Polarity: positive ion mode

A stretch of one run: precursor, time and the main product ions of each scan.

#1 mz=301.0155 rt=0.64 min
productMz: [84.9588,138.0554,150.0522,151.0390,156.0698,176.0684,181.0622,185.0826,185.1162,186.0857,191.1099,203.0570,204.0342,211.0297,216.0567,219.0450,221.0596,222.0604,223.0557,271.0610,299.1460,301.0128]
y: [49,49,46,62,58,48,60,189,58,394,53,48,76,48,69,83,999,99,143,48,79,104]

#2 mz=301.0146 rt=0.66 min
productMz: [117.0369,127.0292,150.9778,167.0750,180.1220,184.0737,185.0819,186.0872,186.1698,187.0913,204.0328,219.0447,220.9550,221.0176,221.0583,222.0634,222.9945,223.0542,269.1255,283.1127,299.0666,299.1395]
y: [45,45,46,48,50,57,248,541,59,61,139,84,55,45,999,209,61,147,50,48,50,70]

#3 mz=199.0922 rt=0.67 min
productMz: [98.9746,99.0798,118.9189,121.1038,122.0600,123.0803,135.0802,139.0741,140.0459,140.0621,141.0940,158.0734,180.0266,181.0480,181.0789,181.1258,182.0611,183.0257,199.0933]
y: [77,107,54,74,77,59,54,71,74,101,51,119,74,51,107,77,104,77,999]

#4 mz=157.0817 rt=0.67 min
productMz: [86.9774,87.0400,97.0284,97.0554,100.9426,113.0460,113.0610,125.0215,137.0204,138.0645,139.0030,139.0174,139.0358,139.0770,141.0981,145.0320,157.0855]
y: [53,97,68,73,59,109,73,50,68,53,59,71,79,120,62,65,999]

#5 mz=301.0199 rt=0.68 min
productMz: [84.0803,147.0733,159.0796,169.0590,171.0999,184.0752,185.0840,186.0885,187.0933,204.0310,216.0604,219.0470,221.0582,222.0613,223.0570,263.0949,268.9696,278.9774,285.1131,299.1139,299.1473,301.0181]
y: [57,71,51,49,53,101,196,631,95,66,51,46,999,176,238,53,53,55,53,64,51,313]

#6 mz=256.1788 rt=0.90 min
productMz: [89.0604,90.0637,95.0502,121.0987,133.0658,133.0881,134.0494,141.0878,143.9488,151.0379,155.1056,156.1082,177.1128,184.9321,188.0727,195.0741,195.1202,196.1351,206.0875,219.0167,239.1501,240.1481]
y: [146,58,32,37,32,127,45,56,39,34,56,37,254,42,47,50,42,35,42,34,999,74]

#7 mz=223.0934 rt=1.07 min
productMz: [111.0175,117.0613,120.0586,124.0090,133.0493,136.0080,151.0010,153.0113,154.0559,163.0725,177.0541,177.0885,178.0777,179.0620,186.0832,193.0780,194.1481,199.0182,205.0785,223.0958]
y: [68,53,71,109,62,93,71,59,90,53,74,99,202,78,68,90,90,71,93,999]

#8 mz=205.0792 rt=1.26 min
productMz: [97.0277,115.0224,123.0797,146.0596,147.0426,148.0432,151.0759,169.0850,182.9901,185.0421,187.0879,205.0827]
y: [59,89,131,80,158,80,71,500,80,62,128,999]

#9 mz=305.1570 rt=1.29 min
productMz: [107.0715,137.0584,138.0607,139.0756,160.9715,165.0900,175.0028,179.0205,187.0388,189.0070,189.0614,193.0497,210.7600,219.0804,246.1092,247.0323,247.0918,260.0870,292.0673,303.0870,303.1420,305.1544]
y: [40,65,44,53,67,93,48,42,42,44,61,48,84,50,44,57,78,57,53,65,105,999]

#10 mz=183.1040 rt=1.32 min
productMz: [95.0864,97.0624,98.0700,99.0425,109.0431,122.9459,123.0801,125.0573,127.0762,132.0541,133.0280,137.0586,137.0913,137.9984,140.9638,141.0922,147.0815,155.0710,160.0543,165.0897,166.0937,176.9817]
y: [86,146,67,165,69,77,198,287,129,81,105,53,74,62,53,96,93,67,74,999,62,77]

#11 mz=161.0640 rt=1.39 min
productMz: [81.0706,98.0701,102.0191,117.0034,117.0199,119.0065,126.0430,129.0407,130.0252,130.0459,133.0203,138.0424,139.0546,149.0557,161.0653]
y: [81,63,54,104,75,78,191,170,92,83,78,170,113,116,999]

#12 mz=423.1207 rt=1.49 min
productMz: [123.0408,133.1004,139.0402,140.0307,147.0455,149.0238,151.0340,160.9908,161.0629,223.0439,223.0944,224.0968,259.0485,291.0842,292.0948,309.0268,312.1469,323.1523,326.9863,332.1245,335.0293,421.1800]
y: [92,49,284,43,74,45,69,69,104,51,999,139,45,682,131,51,47,51,63,59,53,51]

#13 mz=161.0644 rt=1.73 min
productMz: [82.9788,91.0206,97.1005,99.9797,100.9906,115.0787,117.0358,119.0837,121.0200,126.0411,132.0823,137.0365,139.0512,139.9843,142.0692,153.0865,161.0642]
y: [42,22,44,24,41,24,70,22,19,60,23,25,157,20,24,30,999]

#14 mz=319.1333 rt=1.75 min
productMz: [85.0630,125.0575,164.0502,170.9644,175.1282,180.0361,223.1342,227.1190,233.0701,237.0589,242.1731,253.0733,255.1614,261.1256,262.1131,280.0449,286.0604,301.1062,303.1176,303.1433,317.1044,319.1370]
y: [35,32,38,35,34,38,50,32,40,37,35,38,37,66,37,37,54,58,66,54,48,999]

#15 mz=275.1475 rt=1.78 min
productMz: [85.0316,136.9909,156.0804,173.1106,182.0669,183.1030,198.0621,210.1380,215.0744,222.1146,224.9461,228.1025,239.1795,260.0463,261.0076,273.1387,275.1472]
y: [68,87,52,71,178,68,78,61,58,68,68,52,68,58,65,68,999]

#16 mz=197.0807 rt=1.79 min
productMz: [108.0449,111.0790,118.9359,124.0838,125.0581,125.9972,126.0640,127.0521,132.0385,135.0738,151.0367,152.0385,152.0552,155.0631,164.0816,179.0658,180.1097,181.0846,184.0500,186.0536,197.0836]
y: [125,90,49,70,386,81,93,61,78,78,999,49,78,96,81,360,49,119,81,78,543]

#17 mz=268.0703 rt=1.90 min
productMz: [97.0240,97.0644,123.0515,131.0919,142.9761,146.0344,151.0715,159.0664,167.0288,169.0613,177.0076,180.0727,186.0680,204.0392,205.1233,209.1133,225.9789,235.0288,237.0370,239.1484,244.0364,253.1614]
y: [461,500,615,634,403,384,845,423,384,500,538,500,538,461,461,403,442,480,442,480,672,999]

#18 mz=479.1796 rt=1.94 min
productMz: [115.0352,133.0487,179.0688,181.0872,182.0550,185.0793,186.0872,194.0566,195.0674,197.0795,198.0842,209.0822,210.0866,221.0845,227.0927,228.0948,263.0956,281.1056,282.1046,299.1133,311.1174,317.1192]
y: [140,321,127,105,176,674,148,299,178,360,119,999,105,225,934,220,313,554,107,374,243,269]

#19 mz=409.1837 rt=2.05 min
productMz: [109.0612,121.0663,174.1178,178.0541,189.0470,209.0781,223.0910,224.0904,225.0461,233.0683,243.0503,258.0308,318.0611,321.1144,322.1308,325.1100,347.1609,365.1458,368.2308,391.1897,407.1503,409.1839]
y: [92,81,72,78,127,262,127,81,78,196,164,83,86,92,72,158,109,544,107,187,81,999]

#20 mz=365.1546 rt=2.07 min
productMz: [101.0615,107.0596,131.0842,140.0380,147.0413,154.0765,163.0751,171.1008,209.1471,233.0703,233.0930,259.1116,273.0733,273.0998,278.0780,279.0602,291.1762,305.1544,305.2033,330.1620,347.1645,363.1631]
y: [36,36,42,36,45,51,39,45,38,50,45,38,67,35,48,35,50,77,50,35,85,999]

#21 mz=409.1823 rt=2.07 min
productMz: [87.0439,89.0631,124.0380,165.0672,169.0573,196.0657,209.0780,217.0845,221.1123,229.0675,233.0666,234.0738,265.1422,309.0764,318.0778,321.1223,365.1465,368.2262,391.2042,400.2336,407.1281,409.1863]
y: [56,52,52,63,54,52,76,69,56,48,70,50,54,61,65,180,361,111,109,52,87,999]

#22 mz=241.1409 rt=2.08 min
productMz: [89.0586,124.0383,132.0977,137.0580,137.0946,139.0380,141.0582,145.0976,153.0910,161.0886,176.0567,181.1402,195.1027,196.0332,197.0951,198.1483,199.1031,207.1408,217.0554,222.1565,223.0966,241.1434]
y: [63,90,75,96,87,69,63,93,99,69,72,63,69,75,84,66,84,72,105,108,63,999]

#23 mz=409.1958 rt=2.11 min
productMz: [85.0987,102.0499,125.0605,141.0576,155.0699,207.1353,209.0797,221.0769,223.0992,237.1020,243.0495,279.2034,280.1222,321.1259,361.2539,365.1525,368.2289,391.1940,399.0231,406.1825,407.1506,407.1987]
y: [122,163,143,143,133,133,184,229,189,127,275,173,158,143,122,184,443,999,168,127,204,439]

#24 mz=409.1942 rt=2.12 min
productMz: [123.0381,155.0733,171.0342,209.0488,209.0762,210.0790,211.0691,211.0968,223.0888,225.1098,227.0966,235.0149,243.0459,277.1233,314.1030,368.2289,369.2247,372.0772,391.1954,392.2059,407.1926,409.1954]
y: [19,18,20,20,32,24,18,18,22,53,22,18,23,18,22,55,33,24,142,22,85,999]

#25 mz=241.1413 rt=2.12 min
productMz: [123.0814,126.0509,132.1022,135.0422,141.9518,143.1080,145.0316,147.0648,163.0758,165.1037,177.0929,178.0991,180.0742,181.0560,181.1206,193.1026,205.0175,211.0590,214.0826,215.0678,225.1370,241.1423]
y: [69,69,79,92,75,79,115,75,75,105,69,69,108,69,160,72,121,88,69,105,92,999]

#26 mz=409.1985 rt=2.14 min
productMz: [145.0177,161.0556,171.0260,184.0648,200.0715,209.0720,213.1000,223.0982,225.1143,239.1199,241.1429,243.0532,251.0636,263.0818,310.1310,329.0699,345.1174,389.1442,391.1926,392.2007,407.1895,409.2013]
y: [30,59,33,33,28,75,36,70,45,49,50,49,26,31,30,36,38,38,306,62,81,999]

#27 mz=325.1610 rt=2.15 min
productMz: [111.0748,126.0524,165.0514,171.0536,179.0765,181.0830,184.0602,189.0499,195.0802,197.0811,208.0975,209.0771,211.0839,217.0496,251.1401,283.0279,289.1389,307.1483,307.1961,323.1069,323.1468,325.1606]
y: [93,82,86,106,93,120,103,96,185,82,82,144,103,82,93,89,82,155,179,398,906,999]

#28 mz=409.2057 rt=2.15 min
productMz: [81.0325,167.0709,173.0861,187.0191,191.0735,209.0788,211.0710,221.0749,221.1097,223.0911,223.1178,235.0984,276.1281,281.1550,307.0654,329.1610,371.1210,391.1922,392.1928,397.7374,407.1859,409.1996]
y: [33,37,35,37,40,77,37,59,36,67,39,43,63,37,36,41,36,284,55,60,159,999]

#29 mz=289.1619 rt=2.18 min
productMz: [81.0710,97.0338,98.0677,107.0813,121.1002,129.0905,139.0036,139.0372,144.0896,154.9976,165.0868,178.0875,183.1009,204.0518,216.0613,226.0710,235.0873,268.0982,271.1220,277.0429,285.1286,289.1606]
y: [51,65,68,58,80,56,68,77,65,77,70,53,58,51,63,114,152,60,58,60,80,999]

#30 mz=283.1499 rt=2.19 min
productMz: [87.0431,89.0576,131.0902,155.0717,163.0684,166.1220,167.0794,171.1453,173.0725,181.1195,204.0698,207.1021,231.0292,237.0712,239.0479,247.1395,249.1712,265.1448,266.1432,281.0924,281.1320,283.1533]
y: [24,36,24,30,17,21,17,18,18,17,23,20,24,21,24,38,24,153,30,18,66,999]

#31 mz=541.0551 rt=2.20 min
productMz: [97.0655,121.1006,156.0110,157.0097,209.0820,254.1648,269.0956,269.1421,269.1651,271.0318,271.1124,272.0303,273.0263,281.1358,282.1337,283.1129,283.1531,346.8666,377.1908,384.7242,479.2049,539.1652]
y: [40,40,268,65,40,49,46,82,46,999,41,120,51,117,45,117,280,49,42,50,40,110]

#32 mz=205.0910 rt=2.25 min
productMz: [100.9919,117.0382,127.1070,135.0226,139.0527,142.0906,145.0182,146.0684,148.0520,149.0264,161.0654,163.0254,171.0293,183.0769,187.0922,189.0462,203.0603,205.0897]
y: [11,12,12,16,41,17,44,13,16,24,44,13,16,147,17,50,14,999]

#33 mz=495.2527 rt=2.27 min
productMz: [143.0832,160.0344,172.1104,184.0742,186.1065,233.1236,261.0643,265.1099,267.1310,267.1610,269.1397,277.0582,281.1406,288.9448,308.1127,319.1852,355.9673,379.1621,409.0954,435.2223,436.2264,495.2498]
y: [61,65,55,63,59,65,77,73,77,197,63,53,132,63,63,63,57,55,53,999,110,144]

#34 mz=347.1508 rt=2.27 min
productMz: [165.0686,178.9993,180.0464,183.0824,191.1197,196.0948,205.1063,207.0832,211.0759,212.0821,225.0894,233.0920,235.0761,239.0835,253.0864,269.1187,275.0992,293.1110,294.1314,311.1306,311.1963,312.1281]
y: [97,100,76,88,83,78,116,211,999,150,209,81,83,100,202,76,242,145,78,484,88,166]

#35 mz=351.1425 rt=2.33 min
productMz: [108.0782,114.0677,132.0586,147.0420,149.0777,174.1181,175.0964,181.1205,182.0155,183.0107,183.1104,185.1457,199.0734,236.0877,251.0954,264.1235,277.0380,287.0891,303.1324,349.1650,349.1885,351.1405]
y: [58,49,78,75,67,51,49,73,75,75,60,60,55,47,60,98,51,62,47,62,120,999]

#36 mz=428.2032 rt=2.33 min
productMz: [86.0962,121.0981,124.9997,165.0926,183.1336,184.0744,185.0764,199.1359,201.1265,219.1501,235.1416,265.1420,266.0851,275.0512,314.1273,336.0233,354.1149,392.0558,393.2010,395.2255,410.2177,426.1595]
y: [51,51,80,84,64,999,51,52,93,60,68,453,56,52,51,52,66,62,54,64,56,103]

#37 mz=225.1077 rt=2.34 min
productMz: [80.0491,83.9306,85.0635,127.1121,137.9638,141.0181,146.0639,148.1185,149.0932,151.0756,164.0720,167.0273,168.0952,178.0861,180.0403,191.0638,192.0631,207.0623,207.0988,207.1401,215.0742,225.1102]
y: [65,94,58,94,68,149,91,68,81,65,91,71,94,116,68,68,78,68,133,129,84,999]

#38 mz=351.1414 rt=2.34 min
productMz: [132.0804,137.0590,146.0851,152.1016,157.0533,163.0530,167.0828,181.0424,183.0352,194.0651,224.0990,227.1863,236.9662,257.0782,260.0979,262.1758,314.0851,332.1637,333.1965,336.1483,349.1874,351.1409]
y: [40,40,45,38,47,54,38,52,40,58,42,52,51,61,59,44,61,40,58,47,91,999]

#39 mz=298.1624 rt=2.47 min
productMz: [95.0741,111.0806,145.0483,159.0635,165.0647,182.0708,184.0762,187.0311,191.0755,193.1373,195.1000,208.0821,213.1100,215.0628,218.0261,245.0355,258.0804,278.1202,279.1370,281.1385,282.1532,298.1601]
y: [73,148,57,49,51,51,67,53,69,121,51,59,49,59,55,53,53,81,89,81,65,999]

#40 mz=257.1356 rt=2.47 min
productMz: [85.0648,111.0770,122.1053,125.0962,139.1140,151.0073,154.0160,169.0651,180.1037,185.1331,193.1358,195.0646,203.0594,209.1228,211.0648,213.0218,215.0330,226.0859,238.0817,239.1014,239.1305,257.1366]
y: [66,82,90,73,71,57,92,87,66,90,64,78,64,108,71,54,111,61,61,80,92,999]

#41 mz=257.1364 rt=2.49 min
productMz: [99.0448,113.0593,124.0490,139.0402,139.0732,144.0588,147.0366,152.1161,163.0095,167.0464,179.0990,192.0958,212.1299,213.0250,213.0822,215.0227,217.0648,230.2294,233.0479,249.1216,255.1499,257.1352]
y: [111,60,62,135,87,79,65,84,68,84,116,81,70,65,73,89,79,103,100,89,65,999]

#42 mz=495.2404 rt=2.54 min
productMz: [109.0265,123.0122,127.1123,175.0052,181.0466,189.0746,234.0460,237.1125,249.1122,251.1344,253.1196,257.1135,265.1065,267.1190,267.1528,269.1727,295.1361,343.0780,383.1590,406.6551,437.2327,495.2410]
y: [21,15,15,16,26,15,15,18,50,16,21,20,23,29,42,30,30,16,22,20,63,999]

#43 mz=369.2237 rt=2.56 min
productMz: [123.0803,127.0370,151.0830,163.0708,167.0758,175.0693,186.9718,193.0878,221.1202,239.0648,241.0003,241.1138,245.1205,269.1308,273.2285,293.1422,305.0898,309.1086,325.1304,367.1680,367.2075,369.2240]
y: [71,40,55,35,35,45,43,81,42,82,38,42,38,36,52,42,39,36,74,221,123,999]

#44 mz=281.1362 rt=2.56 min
productMz: [143.0756,151.0781,152.0636,159.0795,161.0257,167.0848,179.1771,181.0894,189.0907,210.0557,226.0950,239.1164,244.1629,251.0891,260.0843,262.0645,263.1371,265.1409,265.1610,273.0646,279.1605,281.1392]
y: [76,61,67,69,63,67,52,54,80,56,56,72,54,65,56,54,78,80,78,69,78,999]

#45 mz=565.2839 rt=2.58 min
productMz: [131.0719,151.0399,181.0472,219.1019,265.1079,267.1490,281.0401,309.1655,321.1342,322.1290,323.1457,335.1367,365.0952,381.2099,382.1404,408.1033,431.1526,449.0782,510.3375,562.3398,563.1362,565.2847]
y: [25,27,136,39,42,32,26,27,47,34,36,25,31,27,24,27,29,30,27,29,343,999]

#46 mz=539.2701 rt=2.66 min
productMz: [127.0422,181.0465,197.0882,239.1343,249.1182,279.1163,280.1783,281.1377,281.1725,283.1552,284.1584,299.1424,325.1944,343.1094,451.2328,481.2573,482.3086,518.1073,536.3209,537.2482,537.2900,539.2676]
y: [33,164,36,35,31,38,31,63,58,160,39,47,30,60,34,108,29,30,30,81,74,999]

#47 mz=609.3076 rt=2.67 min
productMz: [85.0275,87.0494,133.0923,137.1334,233.0320,242.1018,265.0713,267.1485,291.1134,295.1896,303.0419,307.1486,336.1254,351.1779,353.1875,379.1882,383.1376,458.0993,464.1181,555.2964,607.2870,609.3090]
y: [22,20,19,19,24,25,25,20,24,21,35,31,26,29,39,33,22,20,22,25,22,999]

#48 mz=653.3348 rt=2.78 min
productMz: [99.0416,132.9598,133.0860,135.0870,225.1312,259.0456,287.1491,327.1636,349.1850,352.2172,353.1260,367.2138,392.0472,407.1544,407.2032,409.0613,425.2148,546.3394,562.8738,638.3307,650.2230,653.3388]
y: [32,23,33,38,29,30,56,24,37,24,24,57,26,60,34,30,37,24,29,28,31,999]

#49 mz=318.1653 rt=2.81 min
productMz: [89.0589,107.0858,137.0587,154.1182,156.0674,159.0809,159.1031,163.0528,170.0628,179.1019,187.1011,192.9750,212.0770,233.0726,234.1138,248.1117,260.1481,277.0847,301.0945,316.1572,316.6642,318.1657]
y: [46,28,25,25,29,28,25,29,26,24,37,32,24,29,29,30,29,36,32,74,31,999]

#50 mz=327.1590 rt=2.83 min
productMz: [103.0565,122.0352,131.0487,133.0628,137.0592,138.0623,144.0954,145.0970,147.0813,149.0590,151.0763,163.0747,175.0686,187.0749,207.0866,219.0776,222.0626,263.1115,295.1342,296.1339,325.1808,327.1564]
y: [69,72,134,142,999,58,70,88,88,58,139,406,107,72,57,58,63,92,330,137,194,657]

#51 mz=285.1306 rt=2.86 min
productMz: [85.0215,117.0552,121.0656,127.0400,128.0822,156.0121,161.0934,177.0950,182.0450,183.0880,188.1449,189.0677,195.0956,205.0953,209.0191,215.1164,223.0910,249.1392,265.1478,268.1275,269.1378,285.1300]
y: [64,75,58,56,60,117,87,64,64,58,60,64,58,58,58,56,58,70,58,56,75,999]

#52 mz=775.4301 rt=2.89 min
productMz: [89.0602,134.0900,177.1087,233.1469,309.1154,754.4545,755.4583,771.4738,772.4658,773.2631,775.4286]
y: [14,9,5,6,5,13,6,27,10,5,999]

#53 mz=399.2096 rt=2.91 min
productMz: [89.0580,97.0656,133.0844,149.0958,159.0812,167.0679,177.1144,207.0609,209.0766,211.0927,217.0858,225.1195,227.0631,263.1053,330.1094,331.1122,374.6811,381.0798,383.1570,396.7044,397.2168,399.2085]
y: [26,27,49,25,24,49,29,25,36,338,47,24,25,29,27,33,33,26,74,117,94,999]

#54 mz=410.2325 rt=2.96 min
productMz: [87.0442,89.0612,133.0873,144.0756,177.1109,194.1035,195.1235,236.1468,239.1563,247.1333,261.1313,305.1566,313.1738,315.1748,349.1830,361.1774,393.2043,399.7394,403.1989,405.2015,408.2136,410.2275]
y: [277,999,945,277,455,248,148,158,203,190,368,396,164,142,422,193,396,174,139,364,245,893]

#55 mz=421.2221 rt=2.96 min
productMz: [89.0586,133.0880,145.0655,167.0686,173.0577,190.0661,195.0680,205.0860,206.0858,217.0869,235.0926,247.0928,265.1094,330.1067,331.1129,383.1450,401.1614,410.2304,418.7145,419.2227,419.7171,421.2220]
y: [33,33,67,35,70,26,25,159,22,92,58,25,39,47,38,43,41,27,69,49,21,999]

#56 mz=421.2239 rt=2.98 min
productMz: [89.0614,133.0853,145.0611,156.0575,167.0701,173.0606,190.0648,202.0585,203.0713,205.0871,217.0863,235.0963,265.1155,330.1118,331.1152,351.1136,383.1537,401.1630,418.2125,418.7157,419.2076,421.2232]
y: [44,59,38,36,250,125,111,37,34,313,140,88,46,47,40,42,65,60,35,76,58,999]

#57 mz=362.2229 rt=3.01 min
productMz: [80.0570,87.0439,89.0597,102.0675,111.0727,115.0814,124.0806,133.0856,134.0862,146.0937,155.0982,156.0979,163.0430,168.1050,177.1100,181.0510,193.1400,199.1283,221.1401,247.0513,265.1603,360.2108]
y: [107,44,900,327,51,44,182,999,42,174,199,42,66,91,391,46,46,137,155,40,100,53]

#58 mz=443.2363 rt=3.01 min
productMz: [81.0779,89.0592,133.0855,166.0914,225.1142,231.0845,291.1643,305.1594,357.1942,367.2090,379.2116,393.2117,405.2065,418.7177,419.2163,432.2442,432.7479,440.2209,440.7311,441.2306,441.7303,443.2358]
y: [13,72,47,13,16,14,13,26,19,14,16,16,23,19,12,70,16,66,183,92,13,999]

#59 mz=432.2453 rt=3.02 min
productMz: [89.0595,101.0590,102.0687,133.0873,166.0877,167.0732,177.1132,194.1048,195.0664,234.0912,247.1213,261.1306,262.1057,269.1521,283.1787,305.1532,335.1896,349.1799,371.2046,393.2083,394.2078,405.2026]
y: [999,128,86,663,119,114,119,125,110,115,101,103,84,150,101,235,154,178,110,229,103,139]

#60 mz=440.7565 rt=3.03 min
productMz: [89.0595,125.0919,133.0902,163.0337,177.1119,187.0898,194.0949,210.1098,247.1334,263.0664,305.3751,307.1624,335.1824,349.1837,407.2275,419.2131,421.2521,421.7399,425.2249,432.2421,437.2355,439.2319]
y: [999,140,277,157,463,202,137,183,264,140,173,144,166,170,150,173,402,160,170,734,317,503]

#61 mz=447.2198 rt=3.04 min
productMz: [85.0683,89.0592,103.0373,128.0591,171.1105,203.1094,205.1193,233.0725,249.0856,262.1112,280.0639,317.0808,323.0844,344.1667,349.0566,369.1842,385.2223,401.2241,419.2039,445.1086,445.2162,447.2193]
y: [43,129,77,50,41,46,43,61,41,41,82,46,49,43,43,44,98,80,50,114,59,999]

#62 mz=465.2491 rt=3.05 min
productMz: [89.0595,133.0847,144.0776,177.1152,251.0800,262.1342,269.1437,305.1541,349.1859,387.2003,393.2050,432.2455,440.2273,440.7223,449.2328,454.2592,454.7619,462.2396,462.7431,463.2433,463.7491,465.2495]
y: [41,44,11,16,12,11,13,18,16,11,20,17,16,13,25,70,31,161,177,62,22,999]

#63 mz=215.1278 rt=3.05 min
productMz: [83.0820,87.0453,99.0473,106.0414,119.0797,123.0820,125.0982,128.9895,131.0002,135.0879,155.1030,182.0708,187.0742,187.1136,195.1046,198.1586,215.1278]
y: [41,33,69,43,57,47,77,47,49,51,49,51,33,39,43,122,999]
